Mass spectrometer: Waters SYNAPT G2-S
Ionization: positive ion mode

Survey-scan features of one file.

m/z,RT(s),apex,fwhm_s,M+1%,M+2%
835.207,1433,4.3e2,5,-,-
539.152,1434,5.7e2,3,-,-
802.225,1434,4.6e2,14,35,-
1173.314,1434,4.9e2,7,-,-
910.244,1434,4.5e2,5,-,-
237.055,1434,4.5e2,19,-,-
627.975,1434,4.2e2,7,-,-
1098.282,1434,3.6e2,7,-,-
733.977,1434,3.6e2,9,-,-
517.976,1435,5.7e2,12,-,-
735.976,1435,3.6e2,13,-,-
516.528,1440,3.8e2,4,-,-
59.060,1441,4.4e2,2,-,-
92.999,1441,3.8e2,8,-,-
836.218,1441,7.8e2,16,-,-
984.261,1441,5.5e2,2,-,-
875.266,1441,4.2e2,2,80,-
1097.282,1441,7.5e2,2,-,-
253.027,1441,5.0e2,13,-,-
104.998,1441,4.1e2,1,-,-
133.029,1441,3.7e2,12,-,-
237.053,1442,5.9e2,2,-,-
415.026,1442,4.2e2,4,-,-
710.188,1442,3.8e2,13,-,-
495.053,1442,3.9e2,5,-,-
876.237,1442,8.5e2,4,-,-
631.100,1442,4.2e2,10,47,-
520.128,1442,4.1e2,11,-,-
446.048,1443,6.8e2,3,-,-
393.044,1444,4.1e2,4,-,-
113.003,1445,4.5e2,1,-,-
240.225,1445,3.7e2,3,-,-
1128.300,1446,5.9e2,3,-,-
983.270,1446,4.4e2,9,-,-
253.025,1446,3.7e2,11,-,-
800.219,1446,3.6e2,2,-,-
877.241,1446,5.7e2,20,26,-
442.167,1446,3.9e2,22,-,-
1131.287,1447,9.1e2,12,-,-
501.042,1447,7.8e2,13,-,-
835.226,1447,7.4e2,9,-,-
464.976,1448,5.2e2,7,-,-
252.033,1448,3.7e2,7,-,-
217.045,1448,3.6e2,12,-,-
338.044,1449,4.8e2,8,-,-
523.970,1449,3.7e2,8,-,-
1099.301,1451,5.4e2,12,-,-
801.234,1452,6.8e2,7,-,-
1172.322,1452,6.1e2,6,-,-
308.987,1452,4.2e2,7,-,-
910.221,1452,4.2e2,6,-,-
391.043,1453,4.1e2,10,-,-
952.261,1453,3.8e2,10,-,-
800.231,1455,8.6e2,27,-,-
281.046,1455,4.5e2,5,-,-
265.046,1456,5.1e2,14,-,-
503.096,1456,4.0e2,9,-,-
1129.304,1456,5.2e2,5,-,-
836.208,1457,4.7e2,4,79,-
1132.295,1460,3.8e2,6,-,-
763.199,1460,4.7e2,8,-,-
551.621,1460,3.8e2,8,-,-
1099.298,1461,7.0e2,21,-,-
877.247,1461,5.5e2,20,-,-
230.244,1461,4.7e2,18,-,-
281.044,1461,4.3e2,10,-,-
985.257,1461,3.8e2,28,-,-
521.970,1461,5.6e2,17,-,-
710.188,1461,4.1e2,3,-,-
1132.282,1462,5.9e2,11,63,-
1059.272,1462,4.1e2,9,-,-
910.234,1463,7.4e2,21,55,-
751.210,1463,5.3e2,5,-,-
308.986,1463,3.9e2,20,-,-
129.034,1466,5.3e2,5,-,-
705.117,1466,5.2e2,4,41,-
802.229,1466,4.8e2,12,-,-
285.329,1467,3.7e2,7,-,-
446.048,1470,4.1e2,6,-,-
876.232,1470,4.1e2,4,-,-
1170.329,1470,5.8e2,7,-,-
1096.313,1470,5.7e2,4,-,-
517.977,1471,5.5e2,11,-,-
837.218,1471,4.0e2,7,-,-
984.242,1471,4.0e2,11,-,-
1173.325,1473,3.7e2,4,-,-
1171.325,1474,8.8e2,4,-,-
237.054,1474,7.9e2,14,-,-
178.053,1474,3.7e2,4,-,-
1169.315,1475,8.1e2,11,-,-
984.255,1476,8.3e2,9,-,-
1131.290,1477,9.1e2,28,-,-
550.621,1477,5.4e2,10,-,-
466.973,1477,4.3e2,14,-,-
876.256,1482,7.9e2,6,-,-
1173.321,1482,4.0e2,8,-,-
877.248,1483,4.8e2,15,-,-
836.215,1483,8.3e2,10,-,-
951.271,1484,4.6e2,10,-,-
627.977,1485,3.7e2,2,-,-
983.262,1485,6.7e2,2,-,-
237.059,1485,5.7e2,5,-,-
1025.267,1486,3.7e2,3,-,-
521.968,1486,4.5e2,12,-,-
614.171,1487,7.8e2,4,-,-
1025.280,1487,6.7e2,11,-,-
1056.255,1487,5.3e2,1,-,-
1171.333,1487,4.8e2,4,-,-
1132.285,1487,5.2e2,3,-,-
268.295,1487,3.7e2,6,-,-
615.167,1487,3.8e2,14,-,-
1057.285,1489,4.4e2,3,97,-
835.210,1490,5.5e2,6,-,-
1099.314,1492,3.6e2,7,-,-
336.095,1495,5.5e2,7,-,-
836.230,1495,4.5e2,7,-,-
1095.279,1496,4.4e2,2,-,-
762.212,1496,6.7e2,3,-,-
984.252,1497,7.3e2,4,-,-
1170.328,1497,5.4e2,3,-,-
